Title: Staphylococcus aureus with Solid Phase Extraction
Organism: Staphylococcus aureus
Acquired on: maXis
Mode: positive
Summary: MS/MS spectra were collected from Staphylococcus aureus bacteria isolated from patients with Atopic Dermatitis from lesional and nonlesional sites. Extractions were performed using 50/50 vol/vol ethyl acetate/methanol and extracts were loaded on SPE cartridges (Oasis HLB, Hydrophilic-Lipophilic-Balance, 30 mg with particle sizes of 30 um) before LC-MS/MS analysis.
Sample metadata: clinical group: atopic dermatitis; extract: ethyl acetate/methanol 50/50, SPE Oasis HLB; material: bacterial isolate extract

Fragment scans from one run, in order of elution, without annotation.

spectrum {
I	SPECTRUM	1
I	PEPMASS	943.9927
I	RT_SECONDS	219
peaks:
170.084 = 10;
207.095 = 7;
210.132 = 11;
274.125 = 7;
343.168 = 7;
344.192 = 7;
425.201 = 9;
426.262 = 9;
522.217 = 8;
528.222 = 9;
566.291 = 9;
616.264 = 14;
656.281 = 7;
657.240 = 8;
670.788 = 7;
787.919 = 9;
789.961 = 7;
943.988 = 100
}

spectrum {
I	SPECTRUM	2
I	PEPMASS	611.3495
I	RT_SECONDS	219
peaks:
114.085 = 3;
181.108 = 2;
197.127 = 6;
198.131 = 3;
217.135 = 2;
245.114 = 100;
246.118 = 10;
247.115 = 4;
289.097 = 3;
296.196 = 8;
342.182 = 4;
355.168 = 3;
356.169 = 2;
373.171 = 6;
395.272 = 12;
396.276 = 3;
455.264 = 3;
492.322 = 4
}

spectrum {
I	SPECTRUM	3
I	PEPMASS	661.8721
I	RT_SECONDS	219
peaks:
195.111 = 12;
201.128 = 5;
242.145 = 8;
245.076 = 5;
245.114 = 100;
246.115 = 22;
247.118 = 6;
251.149 = 6;
280.174 = 5;
299.180 = 9;
373.175 = 9;
377.149 = 5;
395.269 = 5;
469.224 = 5;
496.265 = 7;
496.308 = 20;
583.327 = 8;
584.317 = 6
}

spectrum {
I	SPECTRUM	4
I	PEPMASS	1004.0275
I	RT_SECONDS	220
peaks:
223.054 = 17;
268.165 = 18;
326.062 = 11;
383.231 = 17;
412.264 = 14;
423.194 = 12;
428.170 = 17;
437.199 = 16;
473.299 = 18;
520.807 = 17;
547.259 = 15;
658.666 = 20;
713.904 = 12;
722.319 = 16;
943.903 = 35;
943.989 = 100;
944.939 = 18;
945.005 = 21
}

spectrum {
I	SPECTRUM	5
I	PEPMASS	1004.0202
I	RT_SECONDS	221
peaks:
80.947 = 20;
229.128 = 19;
229.152 = 25;
244.122 = 38;
245.118 = 22;
260.141 = 14;
302.151 = 21;
383.234 = 17;
402.179 = 19;
409.170 = 21;
426.908 = 18;
551.331 = 18;
553.239 = 14;
687.207 = 20;
881.352 = 16;
943.989 = 100;
944.992 = 23;
1001.474 = 16
}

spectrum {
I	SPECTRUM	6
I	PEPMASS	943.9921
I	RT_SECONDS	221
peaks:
127.045 = 8;
165.066 = 9;
187.090 = 7;
212.146 = 8;
227.162 = 10;
230.111 = 7;
238.952 = 13;
334.094 = 9;
377.880 = 7;
502.161 = 11;
566.951 = 9;
577.985 = 8;
811.361 = 9;
855.403 = 7;
894.463 = 10;
903.018 = 12;
941.968 = 9;
944.001 = 100
}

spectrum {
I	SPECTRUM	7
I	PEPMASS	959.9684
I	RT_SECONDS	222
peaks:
245.113 = 17;
256.158 = 16;
412.152 = 21;
423.281 = 20;
433.687 = 24;
454.902 = 17;
480.980 = 21;
494.233 = 22;
548.288 = 26;
560.191 = 19;
638.345 = 28;
893.738 = 19;
926.503 = 17;
950.501 = 22;
957.432 = 17;
957.883 = 15;
958.023 = 25;
959.981 = 100
}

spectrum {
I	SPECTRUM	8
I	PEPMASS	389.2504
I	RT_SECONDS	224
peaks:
149.014 = 20;
264.032 = 10;
311.043 = 5;
311.185 = 11;
361.960 = 10;
389.249 = 100
}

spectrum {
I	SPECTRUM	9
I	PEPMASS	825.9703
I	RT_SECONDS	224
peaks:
199.103 = 8;
234.126 = 8;
252.933 = 9;
266.895 = 10;
306.911 = 9;
316.141 = 8;
321.943 = 8;
325.190 = 9;
337.892 = 13;
341.065 = 8;
355.921 = 7;
357.914 = 9;
472.246 = 8;
505.923 = 8;
543.961 = 10;
581.934 = 10;
693.930 = 10;
825.964 = 100
}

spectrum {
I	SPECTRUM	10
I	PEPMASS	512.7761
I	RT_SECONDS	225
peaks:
105.052 = 20;
116.070 = 20;
171.142 = 14;
173.130 = 22;
185.163 = 100;
213.158 = 55;
214.172 = 20;
250.104 = 14;
286.174 = 21;
292.126 = 23;
327.149 = 15;
383.222 = 22;
405.207 = 34;
407.207 = 14;
422.171 = 15;
453.287 = 15;
493.296 = 15;
501.255 = 15
}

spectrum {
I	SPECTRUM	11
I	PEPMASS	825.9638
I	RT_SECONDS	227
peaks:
197.123 = 13;
199.110 = 16;
227.097 = 16;
230.111 = 29;
247.119 = 13;
263.139 = 13;
331.153 = 18;
342.181 = 15;
344.180 = 88;
345.188 = 21;
455.266 = 14;
583.316 = 15;
584.330 = 16;
626.341 = 21;
707.419 = 13;
725.419 = 100;
726.420 = 44;
825.967 = 69
}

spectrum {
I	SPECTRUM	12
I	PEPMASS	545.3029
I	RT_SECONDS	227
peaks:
116.070 = 27;
173.127 = 35;
201.126 = 61;
202.125 = 12;
212.153 = 14;
217.130 = 19;
229.153 = 100;
230.160 = 18;
252.141 = 12;
255.168 = 12;
300.192 = 89;
326.208 = 15;
383.232 = 61;
384.232 = 36;
445.242 = 23;
463.258 = 40;
464.259 = 26;
530.304 = 23
}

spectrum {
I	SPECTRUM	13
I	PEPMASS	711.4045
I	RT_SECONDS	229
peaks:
86.097 = 7;
173.087 = 9;
229.112 = 8;
231.168 = 7;
237.115 = 8;
245.115 = 10;
247.134 = 7;
252.136 = 7;
298.176 = 15;
344.182 = 100;
345.185 = 28;
397.239 = 8;
400.263 = 7;
409.272 = 7;
455.267 = 10;
496.314 = 23;
497.310 = 8;
584.315 = 12
}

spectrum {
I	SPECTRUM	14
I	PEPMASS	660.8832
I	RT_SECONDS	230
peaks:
169.133 = 11;
197.124 = 7;
199.101 = 8;
227.101 = 34;
229.118 = 10;
242.149 = 5;
245.123 = 6;
296.196 = 14;
326.173 = 5;
342.183 = 12;
344.182 = 100;
345.185 = 11;
346.181 = 5;
395.264 = 24;
396.267 = 15;
455.263 = 6;
456.270 = 4;
472.239 = 4
}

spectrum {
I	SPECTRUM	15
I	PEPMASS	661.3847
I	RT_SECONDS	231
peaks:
136.071 = 11;
169.107 = 12;
199.090 = 12;
229.119 = 15;
230.111 = 43;
245.132 = 12;
268.060 = 11;
279.137 = 11;
296.191 = 15;
344.181 = 100;
345.187 = 28;
346.185 = 10;
365.257 = 17;
367.271 = 15;
395.262 = 16;
455.276 = 15;
583.321 = 19;
583.745 = 11
}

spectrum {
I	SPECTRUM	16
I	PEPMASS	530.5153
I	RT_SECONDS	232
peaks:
164.933 = 18;
169.133 = 10;
185.017 = 26;
227.117 = 100;
228.112 = 14;
229.148 = 48;
255.114 = 92;
256.104 = 14;
283.066 = 13;
283.109 = 71;
380.165 = 38;
390.183 = 18;
512.239 = 11
}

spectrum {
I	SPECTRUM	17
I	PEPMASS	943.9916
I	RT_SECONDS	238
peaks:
187.969 = 8;
198.121 = 8;
199.079 = 9;
229.154 = 8;
245.112 = 11;
428.257 = 9;
429.683 = 8;
452.158 = 13;
517.228 = 10;
602.253 = 9;
654.345 = 10;
697.231 = 9;
737.435 = 9;
876.466 = 8;
882.437 = 8;
902.057 = 13;
917.975 = 9;
943.986 = 100
}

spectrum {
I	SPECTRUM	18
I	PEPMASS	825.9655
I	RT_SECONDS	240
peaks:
164.915 = 12;
214.890 = 11;
230.925 = 16;
236.966 = 11;
245.883 = 16;
265.902 = 12;
352.129 = 14;
372.685 = 13;
469.922 = 14;
470.913 = 16;
517.878 = 11;
545.947 = 14;
564.963 = 13;
581.918 = 15;
583.931 = 11;
593.483 = 13;
693.942 = 16;
825.974 = 100
}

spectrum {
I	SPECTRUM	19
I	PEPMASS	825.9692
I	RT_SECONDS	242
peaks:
176.991 = 13;
217.126 = 13;
230.053 = 16;
245.120 = 11;
245.889 = 26;
247.892 = 18;
247.926 = 12;
263.904 = 26;
266.126 = 14;
280.898 = 11;
317.893 = 11;
344.929 = 12;
357.894 = 13;
359.895 = 11;
449.912 = 12;
469.913 = 21;
677.979 = 13;
825.959 = 100
}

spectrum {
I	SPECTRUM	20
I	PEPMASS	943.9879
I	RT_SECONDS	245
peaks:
156.077 = 9;
199.106 = 7;
213.116 = 12;
277.855 = 9;
317.971 = 9;
377.876 = 10;
476.911 = 8;
480.732 = 6;
536.864 = 7;
622.342 = 7;
641.283 = 10;
686.871 = 12;
767.050 = 6;
854.330 = 7;
902.783 = 10;
932.986 = 11;
941.434 = 6;
943.991 = 100
}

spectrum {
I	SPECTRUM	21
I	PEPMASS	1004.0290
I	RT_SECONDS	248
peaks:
245.119 = 25;
275.103 = 13;
293.139 = 15;
325.188 = 17;
410.260 = 15;
557.252 = 24;
584.328 = 13;
668.243 = 21;
672.398 = 17;
677.749 = 16;
724.729 = 12;
935.600 = 11;
938.625 = 11;
940.991 = 24;
943.886 = 30;
943.989 = 100;
944.964 = 23;
945.075 = 12
}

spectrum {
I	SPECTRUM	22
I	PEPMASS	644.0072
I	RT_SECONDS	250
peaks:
219.052 = 8;
272.087 = 13;
280.880 = 8;
308.171 = 14;
315.944 = 10;
329.192 = 14;
353.227 = 14;
371.226 = 14;
449.157 = 8;
451.110 = 7;
457.034 = 8;
477.178 = 10;
519.724 = 11;
529.311 = 9;
601.881 = 9;
604.041 = 11;
622.004 = 10;
644.010 = 100
}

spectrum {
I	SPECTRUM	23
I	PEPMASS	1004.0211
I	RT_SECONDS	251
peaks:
190.996 = 7;
199.104 = 11;
265.134 = 16;
454.146 = 6;
465.055 = 8;
482.254 = 8;
488.181 = 5;
495.257 = 5;
556.187 = 5;
583.302 = 6;
658.543 = 7;
700.133 = 6;
748.275 = 6;
867.335 = 10;
926.646 = 5;
943.831 = 7;
943.996 = 100;
945.012 = 23
}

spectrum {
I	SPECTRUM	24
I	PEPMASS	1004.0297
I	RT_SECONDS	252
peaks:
155.066 = 12;
234.892 = 17;
257.136 = 15;
371.156 = 13;
381.168 = 17;
538.282 = 10;
594.273 = 12;
637.000 = 12;
642.365 = 13;
648.341 = 13;
835.343 = 26;
943.883 = 10;
943.988 = 100;
944.257 = 11;
944.913 = 14;
944.981 = 25;
945.024 = 18;
945.964 = 10
}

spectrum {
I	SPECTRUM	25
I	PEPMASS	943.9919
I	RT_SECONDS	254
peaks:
187.072 = 8;
195.109 = 9;
245.108 = 8;
248.911 = 9;
250.913 = 6;
252.110 = 11;
256.092 = 7;
347.054 = 10;
452.891 = 6;
490.828 = 6;
496.814 = 5;
502.811 = 6;
540.904 = 10;
691.576 = 8;
790.883 = 8;
871.371 = 7;
903.275 = 6;
943.999 = 100
}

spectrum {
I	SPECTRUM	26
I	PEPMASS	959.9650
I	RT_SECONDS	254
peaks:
91.037 = 19;
226.949 = 17;
227.933 = 19;
229.111 = 12;
252.936 = 20;
275.073 = 25;
287.923 = 11;
336.132 = 12;
344.189 = 21;
418.912 = 11;
512.171 = 10;
602.920 = 23;
653.047 = 11;
658.739 = 27;
737.803 = 12;
797.383 = 14;
957.989 = 44;
959.968 = 100
}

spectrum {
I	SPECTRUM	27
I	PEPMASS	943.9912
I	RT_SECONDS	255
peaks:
183.938 = 6;
362.887 = 5;
412.969 = 3;
582.175 = 7;
635.009 = 2;
636.235 = 5;
789.994 = 5;
811.112 = 4;
845.382 = 4;
877.000 = 5;
943.992 = 100
}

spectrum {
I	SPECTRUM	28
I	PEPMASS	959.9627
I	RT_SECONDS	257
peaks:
155.077 = 16;
229.154 = 11;
267.118 = 11;
314.152 = 15;
354.158 = 17;
410.066 = 17;
487.288 = 8;
488.915 = 9;
559.918 = 10;
599.092 = 11;
680.111 = 8;
789.989 = 11;
801.390 = 11;
802.642 = 8;
912.909 = 9;
941.408 = 24;
957.999 = 36;
959.960 = 100
}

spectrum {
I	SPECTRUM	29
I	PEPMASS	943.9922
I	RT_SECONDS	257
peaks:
279.026 = 12;
300.122 = 10;
374.963 = 5;
537.083 = 4;
604.336 = 3;
749.372 = 4;
785.698 = 5;
843.989 = 6;
846.398 = 7;
883.810 = 10;
901.994 = 5;
903.009 = 9;
921.976 = 4;
943.994 = 100
}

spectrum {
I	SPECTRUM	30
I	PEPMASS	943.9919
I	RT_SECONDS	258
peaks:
245.123 = 7;
310.052 = 14;
311.163 = 7;
365.214 = 10;
379.213 = 7;
407.219 = 8;
428.122 = 9;
435.826 = 8;
487.286 = 7;
502.745 = 8;
643.021 = 7;
852.321 = 7;
864.205 = 10;
875.986 = 10;
899.694 = 9;
909.556 = 6;
941.097 = 10;
943.990 = 100
}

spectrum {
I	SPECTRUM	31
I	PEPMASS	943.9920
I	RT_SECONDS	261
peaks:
256.869 = 76;
296.202 = 88;
438.953 = 81;
443.051 = 58;
490.139 = 49;
722.772 = 70;
803.952 = 30;
810.983 = 59;
895.414 = 76;
896.239 = 98;
902.997 = 100
}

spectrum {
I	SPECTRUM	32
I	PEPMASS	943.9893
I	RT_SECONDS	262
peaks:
197.082 = 76;
201.094 = 100;
279.143 = 69;
285.977 = 64;
334.055 = 96;
368.886 = 48;
410.896 = 37;
423.211 = 36;
496.867 = 44;
531.057 = 23;
576.684 = 40;
610.908 = 51;
687.240 = 63;
718.001 = 36;
721.375 = 20;
815.209 = 64;
857.714 = 15
}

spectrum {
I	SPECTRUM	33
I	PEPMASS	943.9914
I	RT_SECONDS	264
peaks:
283.925 = 5;
397.892 = 7;
448.163 = 6;
569.289 = 8;
580.790 = 10;
594.244 = 9;
595.361 = 8;
612.743 = 11;
655.856 = 3;
742.994 = 9;
745.988 = 5;
797.877 = 6;
820.866 = 10;
847.960 = 6;
941.496 = 18;
944.004 = 100
}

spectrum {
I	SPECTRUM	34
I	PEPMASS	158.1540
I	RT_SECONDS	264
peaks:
137.099 = 14;
158.153 = 100
}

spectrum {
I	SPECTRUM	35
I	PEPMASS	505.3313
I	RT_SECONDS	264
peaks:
301.005 = 59;
322.897 = 51;
323.158 = 44;
331.203 = 100;
416.992 = 44;
438.726 = 92
}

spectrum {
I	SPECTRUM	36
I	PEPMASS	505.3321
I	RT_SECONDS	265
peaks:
213.024 = 5;
270.093 = 8;
285.067 = 7;
324.678 = 3;
446.986 = 5;
476.726 = 5;
505.328 = 100
}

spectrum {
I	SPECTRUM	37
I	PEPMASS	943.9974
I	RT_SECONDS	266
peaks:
155.069 = 11;
227.070 = 11;
297.093 = 6;
454.239 = 6;
510.951 = 6;
531.095 = 5;
545.962 = 5;
549.982 = 5;
594.175 = 4;
597.120 = 5;
622.039 = 7;
651.059 = 4;
681.172 = 4;
705.240 = 5;
765.918 = 5;
921.966 = 6;
926.016 = 5;
943.993 = 100
}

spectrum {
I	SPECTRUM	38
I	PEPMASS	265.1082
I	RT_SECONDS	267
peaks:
145.096 = 100;
173.020 = 93;
229.002 = 74;
245.109 = 68;
249.210 = 54
}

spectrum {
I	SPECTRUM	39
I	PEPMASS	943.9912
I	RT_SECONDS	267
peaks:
209.074 = 5;
217.129 = 9;
228.760 = 2;
240.976 = 6;
419.149 = 4;
507.914 = 4;
694.966 = 4;
702.043 = 4;
751.297 = 4;
790.005 = 4;
791.814 = 1;
809.135 = 5;
922.024 = 3;
941.527 = 6;
942.096 = 4;
942.462 = 11;
943.991 = 100
}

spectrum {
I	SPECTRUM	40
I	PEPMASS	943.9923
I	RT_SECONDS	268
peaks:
368.853 = 18;
422.240 = 12;
424.480 = 10;
552.311 = 6;
565.957 = 17;
617.247 = 3;
800.694 = 8;
817.368 = 9;
905.265 = 5;
915.159 = 6;
943.996 = 100
}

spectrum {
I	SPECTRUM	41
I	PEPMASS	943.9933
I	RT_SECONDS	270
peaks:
155.068 = 10;
331.920 = 7;
403.157 = 12;
431.077 = 8;
437.183 = 5;
523.961 = 5;
645.013 = 9;
674.863 = 8;
722.133 = 5;
789.954 = 6;
790.935 = 7;
803.117 = 4;
884.086 = 2;
896.692 = 4;
934.541 = 2;
938.676 = 6;
943.992 = 100
}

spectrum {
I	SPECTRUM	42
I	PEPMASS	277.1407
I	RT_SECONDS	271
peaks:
181.081 = 9;
191.083 = 13;
203.018 = 11;
230.903 = 5;
233.124 = 12;
253.018 = 12;
277.137 = 100
}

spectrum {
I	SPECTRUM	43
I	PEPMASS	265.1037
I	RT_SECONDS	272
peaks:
95.086 = 91;
123.114 = 59;
168.977 = 28;
198.961 = 100
}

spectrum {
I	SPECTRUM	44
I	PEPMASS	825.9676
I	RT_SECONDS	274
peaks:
241.904 = 6;
243.896 = 13;
245.890 = 20;
253.943 = 9;
266.883 = 8;
278.071 = 9;
282.918 = 5;
318.914 = 6;
337.919 = 6;
387.092 = 7;
449.917 = 7;
528.901 = 6;
543.177 = 7;
581.916 = 8;
583.939 = 8;
693.949 = 15;
823.039 = 6;
825.963 = 100
}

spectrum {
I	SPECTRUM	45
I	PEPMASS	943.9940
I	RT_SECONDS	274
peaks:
140.071 = 9;
154.014 = 6;
326.923 = 8;
364.004 = 4;
425.143 = 8;
448.846 = 7;
461.790 = 2;
487.084 = 5;
530.301 = 2;
607.250 = 4;
638.725 = 5;
663.470 = 5;
761.017 = 5;
864.550 = 4;
874.427 = 7;
943.996 = 100
}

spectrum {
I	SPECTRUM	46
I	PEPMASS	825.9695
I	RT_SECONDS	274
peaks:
155.069 = 10;
191.094 = 9;
199.110 = 9;
244.920 = 8;
245.897 = 11;
263.909 = 23;
315.900 = 11;
337.896 = 10;
367.913 = 10;
375.913 = 8;
467.896 = 8;
469.951 = 7;
581.937 = 21;
693.945 = 10;
695.963 = 8;
756.721 = 8;
822.061 = 9;
825.967 = 100
}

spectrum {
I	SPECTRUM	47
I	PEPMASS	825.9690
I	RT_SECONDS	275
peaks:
155.072 = 7;
235.974 = 7;
244.930 = 6;
263.903 = 11;
265.902 = 7;
319.943 = 9;
331.980 = 7;
335.902 = 6;
561.961 = 7;
579.926 = 6;
581.939 = 11;
600.917 = 7;
664.985 = 7;
693.951 = 13;
695.943 = 11;
702.858 = 6;
822.008 = 7;
825.968 = 100
}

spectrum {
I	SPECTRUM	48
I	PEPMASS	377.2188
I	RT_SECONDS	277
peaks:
239.044 = 15;
335.153 = 14;
375.212 = 14;
377.219 = 100
}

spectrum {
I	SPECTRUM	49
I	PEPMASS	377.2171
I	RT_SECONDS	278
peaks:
243.114 = 5;
313.097 = 13;
317.203 = 5;
335.180 = 9;
337.065 = 10;
354.744 = 10;
377.222 = 100
}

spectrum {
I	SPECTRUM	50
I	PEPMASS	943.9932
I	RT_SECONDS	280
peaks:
115.044 = 20;
169.137 = 11;
267.126 = 11;
341.215 = 11;
422.813 = 7;
424.165 = 13;
464.009 = 10;
483.242 = 9;
519.148 = 9;
528.920 = 9;
678.951 = 6;
682.012 = 11;
743.431 = 11;
863.068 = 10;
883.058 = 9;
918.429 = 4;
941.467 = 13;
943.990 = 100
}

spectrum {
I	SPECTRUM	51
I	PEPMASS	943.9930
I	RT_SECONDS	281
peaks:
228.111 = 9;
351.148 = 5;
355.003 = 8;
373.224 = 8;
398.204 = 8;
410.960 = 9;
518.804 = 7;
536.706 = 3;
577.268 = 5;
615.744 = 8;
651.843 = 8;
683.336 = 10;
713.029 = 7;
884.715 = 5;
919.326 = 7;
943.995 = 100
}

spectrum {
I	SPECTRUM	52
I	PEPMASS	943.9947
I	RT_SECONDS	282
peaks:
159.012 = 8;
203.185 = 10;
207.172 = 6;
259.200 = 8;
269.214 = 9;
320.865 = 14;
348.810 = 7;
370.447 = 15;
411.359 = 8;
423.358 = 6;
423.388 = 8;
424.370 = 11;
469.963 = 9;
570.690 = 8;
617.389 = 9;
635.434 = 8;
826.489 = 12;
943.990 = 100
}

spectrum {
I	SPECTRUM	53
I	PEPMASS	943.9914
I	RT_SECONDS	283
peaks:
178.873 = 10;
189.167 = 11;
219.211 = 15;
231.088 = 11;
246.185 = 12;
321.089 = 9;
334.849 = 17;
365.195 = 12;
405.344 = 12;
423.352 = 16;
423.375 = 16;
425.354 = 9;
441.371 = 35;
442.363 = 8;
453.947 = 11;
567.975 = 10;
599.389 = 17;
943.994 = 100
}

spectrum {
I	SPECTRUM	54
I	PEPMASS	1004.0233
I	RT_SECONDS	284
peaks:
124.034 = 17;
236.906 = 11;
381.126 = 10;
387.883 = 12;
434.740 = 10;
591.205 = 13;
606.830 = 11;
621.937 = 11;
657.010 = 10;
658.079 = 13;
731.203 = 8;
885.945 = 9;
943.868 = 25;
943.989 = 100;
944.996 = 24;
945.999 = 17;
959.010 = 13;
1001.462 = 12
}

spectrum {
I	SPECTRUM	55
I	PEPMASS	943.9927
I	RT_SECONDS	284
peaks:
219.125 = 6;
287.079 = 8;
309.108 = 10;
367.160 = 10;
423.350 = 8;
443.153 = 10;
446.097 = 6;
487.044 = 8;
540.001 = 9;
606.450 = 6;
635.425 = 6;
678.063 = 10;
722.828 = 8;
784.984 = 6;
911.832 = 5;
926.086 = 5;
940.967 = 8;
943.997 = 100
}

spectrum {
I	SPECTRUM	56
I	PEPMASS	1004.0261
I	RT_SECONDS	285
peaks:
169.019 = 8;
173.086 = 11;
292.876 = 10;
364.991 = 8;
370.835 = 11;
380.872 = 7;
413.127 = 9;
418.896 = 8;
433.093 = 12;
477.012 = 8;
539.127 = 7;
677.386 = 8;
810.907 = 10;
863.867 = 7;
899.012 = 9;
922.028 = 7;
943.995 = 100;
945.009 = 28
}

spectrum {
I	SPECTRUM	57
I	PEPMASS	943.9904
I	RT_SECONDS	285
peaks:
161.023 = 9;
297.915 = 7;
299.111 = 5;
337.204 = 5;
337.242 = 5;
340.937 = 6;
377.888 = 7;
558.070 = 3;
608.808 = 4;
652.989 = 3;
767.441 = 3;
827.000 = 6;
831.071 = 11;
944.000 = 100
}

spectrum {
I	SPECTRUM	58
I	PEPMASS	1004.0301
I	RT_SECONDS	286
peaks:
231.078 = 7;
454.404 = 10;
502.945 = 8;
504.150 = 11;
577.224 = 12;
607.690 = 7;
688.742 = 8;
730.634 = 12;
916.667 = 9;
943.838 = 6;
943.992 = 100;
944.895 = 5;
944.999 = 21;
953.992 = 5
}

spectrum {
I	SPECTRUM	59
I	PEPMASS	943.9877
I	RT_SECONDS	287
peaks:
141.046 = 7;
249.134 = 10;
367.166 = 8;
391.241 = 6;
434.948 = 6;
436.904 = 5;
437.131 = 6;
479.122 = 8;
537.206 = 7;
559.033 = 10;
605.027 = 7;
635.052 = 7;
644.939 = 5;
647.034 = 6;
656.889 = 6;
658.915 = 5;
793.423 = 5;
943.990 = 100
}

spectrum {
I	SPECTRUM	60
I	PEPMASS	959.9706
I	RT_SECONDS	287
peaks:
112.049 = 7;
155.068 = 22;
193.091 = 10;
213.120 = 9;
390.188 = 9;
453.958 = 9;
602.932 = 14;
605.686 = 9;
677.970 = 7;
748.210 = 13;
825.860 = 8;
873.670 = 7;
903.008 = 9;
940.994 = 12;
945.070 = 9;
957.981 = 13;
958.098 = 9;
959.962 = 100
}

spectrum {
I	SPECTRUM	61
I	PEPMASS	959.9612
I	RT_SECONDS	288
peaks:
155.074 = 19;
206.935 = 18;
247.923 = 15;
297.844 = 11;
304.094 = 13;
308.159 = 19;
331.168 = 15;
342.933 = 12;
377.220 = 17;
407.925 = 14;
416.852 = 12;
825.938 = 26;
832.688 = 17;
902.003 = 13;
921.996 = 11;
941.011 = 13;
957.978 = 27;
959.973 = 100
}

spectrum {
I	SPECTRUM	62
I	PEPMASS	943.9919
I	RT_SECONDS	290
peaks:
213.107 = 10;
238.889 = 12;
285.012 = 13;
321.210 = 7;
333.183 = 10;
340.986 = 3;
457.006 = 13;
472.181 = 13;
482.824 = 8;
596.956 = 5;
665.308 = 10;
866.007 = 7;
943.996 = 100
}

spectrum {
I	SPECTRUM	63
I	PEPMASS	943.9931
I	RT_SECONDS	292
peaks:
159.078 = 10;
248.921 = 8;
257.117 = 9;
315.118 = 7;
340.889 = 5;
424.922 = 9;
510.122 = 3;
539.996 = 5;
619.421 = 7;
628.772 = 7;
659.129 = 2;
678.001 = 9;
826.966 = 9;
934.182 = 3;
941.072 = 9;
943.993 = 100
}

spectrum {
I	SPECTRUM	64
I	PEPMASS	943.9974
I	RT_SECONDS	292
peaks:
197.078 = 4;
213.110 = 3;
269.024 = 6;
319.186 = 7;
439.288 = 6;
511.155 = 5;
523.317 = 4;
652.929 = 3;
682.001 = 5;
929.090 = 6;
941.480 = 3;
942.159 = 3;
943.992 = 100
}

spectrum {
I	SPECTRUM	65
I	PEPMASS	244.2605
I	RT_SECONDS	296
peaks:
202.211 = 13;
244.262 = 100
}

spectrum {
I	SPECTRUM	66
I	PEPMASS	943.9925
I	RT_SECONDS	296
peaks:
461.201 = 9;
505.068 = 8;
573.994 = 6;
714.616 = 6;
730.892 = 3;
781.363 = 2;
836.968 = 7;
922.026 = 5;
925.805 = 4;
934.327 = 3;
943.995 = 100
}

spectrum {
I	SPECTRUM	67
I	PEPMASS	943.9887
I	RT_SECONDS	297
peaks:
215.084 = 3;
218.107 = 5;
329.244 = 3;
339.082 = 3;
355.849 = 4;
458.141 = 3;
480.225 = 3;
604.339 = 3;
618.772 = 3;
653.927 = 6;
746.824 = 2;
798.372 = 2;
887.949 = 2;
903.628 = 4;
921.958 = 3;
927.263 = 3;
932.586 = 2;
943.995 = 100
}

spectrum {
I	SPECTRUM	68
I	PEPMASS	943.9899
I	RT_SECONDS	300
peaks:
168.948 = 18;
173.078 = 14;
228.936 = 12;
295.194 = 11;
406.108 = 3;
589.091 = 8;
615.965 = 7;
616.907 = 7;
684.900 = 11;
807.262 = 10;
821.151 = 8;
865.827 = 11;
897.308 = 7;
943.993 = 100
}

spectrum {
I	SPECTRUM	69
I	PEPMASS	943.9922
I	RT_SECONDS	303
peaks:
162.015 = 8;
171.030 = 5;
253.088 = 9;
424.981 = 6;
428.854 = 5;
537.494 = 5;
544.696 = 6;
548.949 = 4;
552.855 = 7;
642.978 = 4;
766.989 = 10;
792.965 = 10;
806.804 = 4;
827.947 = 6;
866.554 = 7;
895.134 = 5;
943.994 = 100
}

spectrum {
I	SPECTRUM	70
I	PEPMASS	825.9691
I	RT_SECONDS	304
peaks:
241.952 = 7;
245.891 = 9;
249.004 = 9;
254.982 = 6;
266.892 = 7;
307.056 = 7;
311.952 = 9;
337.905 = 18;
439.193 = 8;
472.889 = 7;
506.734 = 6;
543.011 = 10;
581.956 = 6;
583.931 = 19;
644.007 = 8;
695.933 = 7;
767.291 = 8;
825.970 = 100
}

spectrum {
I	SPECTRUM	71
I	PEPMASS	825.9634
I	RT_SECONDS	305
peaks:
159.096 = 9;
182.186 = 9;
228.905 = 6;
241.900 = 7;
245.881 = 6;
254.945 = 7;
335.901 = 8;
355.886 = 7;
411.954 = 6;
445.337 = 6;
467.925 = 6;
469.918 = 13;
581.931 = 9;
583.901 = 6;
673.927 = 6;
693.950 = 7;
714.933 = 6;
825.959 = 100
}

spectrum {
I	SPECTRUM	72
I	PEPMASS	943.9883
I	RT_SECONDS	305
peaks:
143.073 = 6;
254.867 = 4;
338.034 = 7;
379.192 = 10;
387.126 = 12;
431.863 = 10;
488.795 = 11;
645.854 = 16;
771.149 = 6;
786.966 = 5;
820.364 = 7;
943.996 = 100
}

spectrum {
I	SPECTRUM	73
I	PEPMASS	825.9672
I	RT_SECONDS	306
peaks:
245.886 = 14;
263.907 = 7;
265.865 = 7;
265.905 = 11;
339.902 = 14;
349.991 = 7;
358.888 = 8;
370.856 = 7;
467.917 = 7;
469.909 = 10;
581.939 = 15;
583.893 = 11;
693.832 = 7;
693.913 = 21;
713.947 = 10;
722.742 = 9;
788.854 = 6;
825.964 = 100
}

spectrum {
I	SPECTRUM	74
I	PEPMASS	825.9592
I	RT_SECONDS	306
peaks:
80.946 = 8;
228.907 = 7;
247.910 = 8;
262.893 = 5;
263.902 = 12;
275.901 = 9;
339.899 = 8;
386.957 = 8;
451.897 = 6;
472.947 = 6;
500.977 = 6;
555.318 = 7;
582.896 = 6;
693.960 = 18;
694.952 = 9;
695.959 = 5;
808.958 = 6;
825.960 = 100
}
